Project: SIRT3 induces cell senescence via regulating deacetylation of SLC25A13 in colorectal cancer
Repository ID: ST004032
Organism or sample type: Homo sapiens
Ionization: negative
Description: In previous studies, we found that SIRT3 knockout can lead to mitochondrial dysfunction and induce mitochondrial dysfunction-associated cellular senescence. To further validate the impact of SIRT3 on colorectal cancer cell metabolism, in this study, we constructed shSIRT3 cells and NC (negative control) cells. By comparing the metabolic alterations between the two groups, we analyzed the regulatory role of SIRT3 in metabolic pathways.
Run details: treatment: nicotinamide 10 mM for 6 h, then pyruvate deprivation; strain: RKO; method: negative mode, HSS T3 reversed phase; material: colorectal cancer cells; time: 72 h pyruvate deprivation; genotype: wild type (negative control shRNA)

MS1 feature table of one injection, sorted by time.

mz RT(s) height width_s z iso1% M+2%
306.0935 70 2.6e5 5 - - -
202.8009 70 1.7e5 13 - - -
505.9737 71 7.5e5 13 - - -
443.9739 71 7.1e5 16 - - -
286.9326 71 4.8e5 17 - - -
563.9318 71 3.3e5 11 - - -
308.9145 71 3.3e5 15 - - -
643.9679 71 3.0e5 5 - - -
343.0896 71 3.0e5 8 - - -
96.9709 71 2.7e5 7 - - -
566.1037 71 2.3e5 12 - - -
321.8070 71 1.8e5 8 - - -
197.8961 71 1.7e5 18 - - -
177.8430 72 3.5e5 20 - - -
458.9456 72 3.5e5 13 - - -
507.9705 72 3.2e5 9 - - -
179.8400 72 3.1e5 21 - - -
449.0185 72 2.8e5 11 - - -
474.0568 72 2.7e5 13 - - -
319.8099 72 2.3e5 12 - - -
293.9807 72 2.2e5 8 - - -
188.9554 72 1.8e5 14 - - -
496.0390 72 1.7e5 10 - - -
326.0955 74 1.8e5 9 - - -
168.9890 74 1.8e5 13 - - -
254.9898 74 1.7e5 14 - - -
271.9989 75 6.4e5 12 - - -
197.7970 75 3.9e5 18 - - -
218.0655 75 2.7e5 5 - - -
222.8407 75 1.7e5 13 - - -
471.7073 76 3.7e5 9 - - -
402.0091 76 2.1e5 12 - - -
175.0231 76 2.0e5 9 - - -
188.8644 76 1.9e5 13 - - -
328.8707 76 1.8e5 15 - - -
312.9276 76 1.5e5 7 - - -
388.0123 77 8.0e5 22 - - -
366.0304 77 4.4e5 18 - - -
202.0705 77 2.1e5 15 - - -
469.6923 77 1.9e5 6 - - -
